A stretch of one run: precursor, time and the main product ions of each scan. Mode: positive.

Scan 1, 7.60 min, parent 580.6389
580.6384 <100>, 324.3529 <19>, 296.3202 <19>, 578.6590 <19>, 562.6281 <7>, 268.2865 <7>, 352.3846 <6>, 325.3566 <5>, 297.3246 <4>, 563.6309 <4>, 328.3488 <2>, 353.3885 <2>, 300.3161 <2>, 269.2916 <2>, 356.3833 <1>, 564.6353 <1>, 272.2820 <1>, 326.3636 <1>, 310.3381 <1>, 282.3043 <1>

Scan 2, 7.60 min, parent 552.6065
552.6061 <100>, 296.3203 <52>, 550.6273 <46>, 297.3228 <12>, 534.5925 <6>, 300.3154 <5>, 535.6002 <3>, 282.3047 <2>, 324.3547 <2>, 268.2888 <1>

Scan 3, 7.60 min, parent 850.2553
355.0607 <100>, 359.0208 <44>, 356.0621 <38>, 299.0503 <36>, 371.0935 <36>, 223.0470 <23>, 357.0597 <22>, 372.0945 <18>, 429.0859 <15>, 341.0060 <15>, 360.0189 <13>, 281.0382 <12>, 284.9987 <11>, 445.1144 <11>, 430.0865 <10>, 361.0172 <10>, 149.0235 <9>, 373.0893 <8>, 300.0555 <8>, 285.9976 <7>, 297.0706 <7>, 431.0873 <6>, 415.0297 <6>, 225.0387 <6>, 167.0335 <6>, 446.1133 <5>, 301.0464 <5>, 503.1029 <5>, 239.0821 <5>, 358.0535 <5>, 298.0711 <4>, 73.0144 <4>, 224.0512 <4>, 504.1104 <3>, 147.0418 <3>, 266.9837 <3>

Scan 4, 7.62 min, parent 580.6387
580.6385 <100>, 296.3202 <19>, 324.3532 <18>, 578.6588 <18>, 562.6292 <8>, 268.2871 <7>, 352.3860 <6>, 325.3570 <5>, 297.3242 <5>, 563.6317 <3>, 353.3907 <2>, 300.3158 <2>, 328.3491 <2>, 269.2908 <2>, 310.3356 <1>, 564.6299 <1>, 272.2812 <1>, 282.3027 <1>, 326.3608 <1>, 301.3184 <1>

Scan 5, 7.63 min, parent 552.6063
552.6077 <100>, 296.3208 <52>, 550.6276 <52>, 297.3244 <11>, 534.5974 <9>, 300.3160 <6>, 535.6000 <3>, 282.3036 <2>, 324.3506 <2>, 301.3169 <2>, 209.0613 <1>, 268.2869 <1>, 298.3329 <1>

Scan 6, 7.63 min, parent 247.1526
124.0617 <100>, 148.0640 <31>, 165.0921 <14>, 107.0330 <12>, 125.0655 <6>, 189.0941 <4>

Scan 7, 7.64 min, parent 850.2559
355.0615 <100>, 371.0932 <39>, 299.0515 <39>, 356.0615 <35>, 359.0193 <33>, 429.0828 <26>, 223.0474 <20>, 357.0594 <19>, 284.9976 <15>, 372.0923 <13>, 360.0207 <13>, 300.0513 <12>, 430.0862 <11>, 297.0730 <10>, 225.0295 <9>, 281.0394 <9>, 445.1149 <8>, 361.0204 <7>, 149.0227 <7>, 431.0792 <7>, 373.0839 <7>, 167.0342 <7>, 341.0081 <7>, 415.0310 <5>, 358.0596 <4>, 224.0491 <4>, 301.0526 <4>, 446.1136 <4>, 239.0815 <3>, 374.0951 <3>, 285.9974 <3>, 73.0149 <3>, 266.9845 <3>, 342.0114 <3>, 286.9977 <3>, 416.0296 <2>

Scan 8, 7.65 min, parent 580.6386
580.6382 <100>, 296.3201 <20>, 324.3537 <20>, 578.6588 <19>, 562.6274 <9>, 352.3856 <8>, 268.2872 <7>, 325.3560 <6>, 563.6302 <4>, 297.3237 <4>, 353.3883 <2>, 300.3125 <2>, 269.2902 <2>, 328.3479 <2>, 310.3360 <1>, 272.2834 <1>, 326.3619 <1>, 282.3061 <1>, 356.3797 <1>, 301.3193 <1>, 329.3554 <1>, 338.3673 <1>, 564.6316 <1>

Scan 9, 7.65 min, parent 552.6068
552.6066 <100>, 550.6276 <59>, 296.3201 <50>, 297.3252 <12>, 534.5944 <9>, 300.3128 <5>, 535.5997 <4>, 282.3060 <2>, 283.2488 <2>, 324.3525 <2>, 268.2859 <1>, 301.3185 <1>, 283.3077 <1>

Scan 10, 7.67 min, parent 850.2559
355.0611 <100>, 359.0211 <41>, 371.0934 <39>, 299.0511 <31>, 356.0613 <29>, 357.0592 <25>, 429.0830 <24>, 223.0466 <22>, 284.9960 <18>, 360.0219 <13>, 372.0951 <12>, 445.1125 <10>, 281.0371 <9>, 225.0284 <8>, 341.0078 <7>, 297.0721 <7>, 167.0343 <6>, 361.0151 <6>, 224.0485 <5>, 431.0852 <5>, 149.0215 <5>, 300.0548 <5>, 343.0074 <5>, 373.0808 <5>, 447.1149 <5>, 286.0024 <5>, 430.0838 <4>, 221.0692 <4>, 73.0134 <4>, 374.0884 <4>, 239.0792 <3>, 415.0244 <3>, 358.0628 <3>, 446.1168 <3>, 342.0033 <3>, 147.0442 <3>

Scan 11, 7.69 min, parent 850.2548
355.0624 <100>, 299.0497 <41>, 371.0919 <40>, 359.0203 <31>, 357.0597 <28>, 356.0624 <25>, 429.0829 <24>, 284.9956 <24>, 223.0462 <21>, 341.0128 <15>, 430.0845 <12>, 281.0376 <12>, 297.0713 <11>, 301.0542 <11>, 167.0339 <11>, 372.0962 <10>, 445.1144 <9>, 360.0193 <9>, 286.9914 <8>, 300.0490 <8>, 373.0818 <8>, 149.0237 <7>, 415.0346 <6>, 224.0490 <6>, 361.0143 <6>, 225.0274 <6>, 431.0810 <5>

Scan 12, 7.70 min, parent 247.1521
124.0615 <100>, 148.0637 <29>, 165.0926 <15>, 125.0639 <9>, 189.0951 <6>, 83.0292 <5>, 107.0325 <3>, 149.0658 <3>, 228.2152 <2>

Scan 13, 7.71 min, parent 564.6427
564.6429 <100>, 282.2665 <2>, 283.2530 <2>, 296.3227 <2>, 284.2823 <2>, 310.2993 <1>, 312.3161 <1>, 311.2948 <1>, 561.3768 <1>, 338.3745 <1>, 282.3027 <1>, 312.3530 <1>, 299.2954 <1>, 562.5840 <1>, 307.1375 <1>, 561.3087 <1>, 310.3384 <1>, 324.3538 <1>, 562.4036 <1>, 562.3286 <1>, 562.6226 <1>

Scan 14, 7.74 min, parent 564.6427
564.6420 <100>, 311.2856 <3>, 284.2845 <2>, 282.2691 <2>, 310.3006 <2>, 282.2984 <2>, 310.3412 <1>, 284.3219 <1>, 283.2472 <1>, 561.3295 <1>, 296.3210 <1>, 562.5140 <1>, 256.2896 <1>, 503.2986 <1>, 312.3186 <1>, 309.3114 <1>, 561.3930 <1>, 562.3961 <1>, 352.3890 <1>

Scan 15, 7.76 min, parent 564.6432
564.6429 <100>, 310.2983 <3>, 282.2655 <3>, 284.2850 <3>, 311.2859 <2>, 312.3152 <2>, 561.3909 <2>, 282.3003 <2>, 352.3844 <2>, 283.2664 <1>, 310.3367 <1>, 296.3213 <1>, 562.4156 <1>, 137.0357 <1>, 548.6076 <1>, 435.2328 <1>, 561.2963 <1>, 254.2727 <1>, 237.1000 <1>, 562.3383 <1>, 85.0699 <1>, 562.6221 <1>, 340.3904 <1>, 123.0162 <1>

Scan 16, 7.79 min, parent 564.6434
564.6439 <100>, 311.2853 <3>, 284.2833 <2>, 312.3176 <2>, 282.3048 <2>, 561.3961 <2>, 282.2661 <2>, 310.2985 <1>, 562.6185 <1>, 254.2689 <1>, 296.3163 <1>, 561.4835 <1>, 312.3541 <1>, 314.3279 <1>, 284.3245 <1>, 95.0593 <1>, 251.1095 <1>, 293.1268 <1>, 562.4041 <1>, 90.9462 <1>, 164.0588 <1>, 237.0940 <1>, 309.1215 <1>

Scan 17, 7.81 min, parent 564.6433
564.6431 <100>, 311.2809 <2>, 284.3188 <2>, 283.2499 <2>, 282.2658 <2>, 561.3892 <1>, 352.3867 <1>, 284.2911 <1>, 310.2992 <1>, 324.3503 <1>, 312.3141 <1>, 310.3347 <1>, 254.2740 <1>, 296.3138 <1>, 548.6081 <1>, 313.3515 <1>, 309.1547 <1>, 562.5961 <1>, 312.3529 <1>, 340.3804 <1>, 477.2019 <1>, 249.0966 <1>, 279.1453 <1>, 509.2730 <1>

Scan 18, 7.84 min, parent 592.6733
592.6732 <100>, 340.3508 <1>, 284.2832 <1>, 284.3187 <1>, 340.3842 <1>, 590.6569 <1>

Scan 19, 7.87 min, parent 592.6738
592.6730 <100>, 284.3192 <1>, 284.2846 <1>, 340.3484 <1>, 340.3853 <1>, 282.3027 <1>

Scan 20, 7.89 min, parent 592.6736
592.6732 <100>, 284.2853 <1>, 340.3521 <1>, 340.3842 <1>, 284.3197 <1>, 590.6644 <1>

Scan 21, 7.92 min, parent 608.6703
608.6702 <100>, 296.3200 <23>, 352.3854 <21>, 590.6593 <7>, 353.3889 <6>, 297.3232 <5>, 591.6633 <3>, 300.3159 <3>, 356.3803 <2>, 338.3687 <1>, 324.3521 <1>, 282.3038 <1>, 354.3940 <1>, 592.6675 <1>, 357.3831 <1>, 606.6534 <1>, 301.3182 <1>

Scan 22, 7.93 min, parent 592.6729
592.6731 <100>, 284.2833 <1>, 340.3494 <1>, 340.3813 <1>

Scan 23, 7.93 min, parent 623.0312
623.0310 <100>, 540.0031 <94>, 620.7062 <48>, 477.9852 <33>, 558.0139 <27>, 475.9893 <23>, 455.9837 <19>, 393.9621 <17>, 541.0082 <13>, 415.9675 <13>, 331.9433 <12>, 413.9731 <12>, 351.9524 <8>, 457.9801 <6>, 289.9324 <6>, 559.0173 <5>, 291.9263 <5>, 269.9226 <5>, 287.9347 <5>, 352.9371 <4>

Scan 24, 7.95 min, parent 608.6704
608.6703 <100>, 296.3202 <22>, 352.3857 <21>, 590.6600 <7>, 353.3889 <6>, 297.3241 <5>, 591.6627 <3>, 300.3155 <3>, 356.3809 <2>, 338.3672 <1>, 324.3525 <1>, 282.3047 <1>, 592.6654 <1>, 357.3838 <1>, 298.3279 <1>

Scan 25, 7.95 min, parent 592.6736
592.6734 <100>, 340.3507 <1>, 284.2810 <1>, 284.3194 <1>

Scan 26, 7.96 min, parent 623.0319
623.0322 <100>, 540.0042 <80>, 620.7067 <41>, 477.9877 <29>, 558.0148 <25>, 455.9839 <18>, 393.9631 <15>, 475.9921 <13>, 413.9692 <12>, 415.9669 <11>, 331.9464 <10>, 351.9520 <8>, 541.0100 <7>, 289.9339 <6>, 353.9492 <5>, 478.9815 <4>, 457.9769 <4>, 373.9561 <4>, 269.9245 <4>, 329.9481 <3>, 291.9279 <3>

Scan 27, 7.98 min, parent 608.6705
608.6702 <100>, 296.3203 <23>, 352.3856 <22>, 590.6600 <7>, 353.3887 <6>, 297.3237 <5>, 591.6625 <3>, 300.3154 <3>, 356.3802 <2>, 338.3687 <1>, 324.3517 <1>, 282.3035 <1>, 357.3831 <1>, 592.6649 <1>, 301.3174 <1>, 354.3915 <1>, 606.6572 <1>

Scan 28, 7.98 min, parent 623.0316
623.0310 <100>, 540.0053 <90>, 620.7065 <50>, 477.9848 <33>, 558.0150 <31>, 475.9866 <18>, 393.9668 <17>, 415.9665 <16>, 455.9808 <16>, 413.9710 <12>, 541.0052 <12>, 331.9441 <11>, 289.9319 <9>, 395.9605 <5>, 329.9480 <5>, 478.9814 <5>, 353.9496 <4>, 333.9382 <4>, 274.9183 <4>, 309.9433 <4>, 351.9508 <4>

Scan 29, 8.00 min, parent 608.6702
608.6700 <100>, 296.3201 <21>, 352.3857 <21>, 590.6603 <7>, 353.3889 <6>, 297.3234 <5>, 591.6630 <3>, 356.3809 <2>, 300.3150 <2>, 324.3539 <1>, 338.3692 <1>, 282.3026 <1>, 357.3842 <1>, 354.3952 <1>, 592.6629 <1>, 301.3191 <1>, 606.6584 <1>

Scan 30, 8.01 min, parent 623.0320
623.0318 <100>, 540.0042 <88>, 620.7050 <59>, 558.0163 <35>, 477.9865 <35>, 475.9886 <19>, 455.9838 <18>, 393.9627 <16>, 541.0089 <12>, 331.9456 <11>, 415.9666 <11>, 413.9721 <9>, 351.9518 <8>, 353.9489 <6>, 287.9367 <5>, 269.9241 <5>, 373.9604 <5>, 289.9310 <5>, 329.9465 <4>, 457.9771 <4>

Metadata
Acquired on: impact HD
Run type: blank
Dataset: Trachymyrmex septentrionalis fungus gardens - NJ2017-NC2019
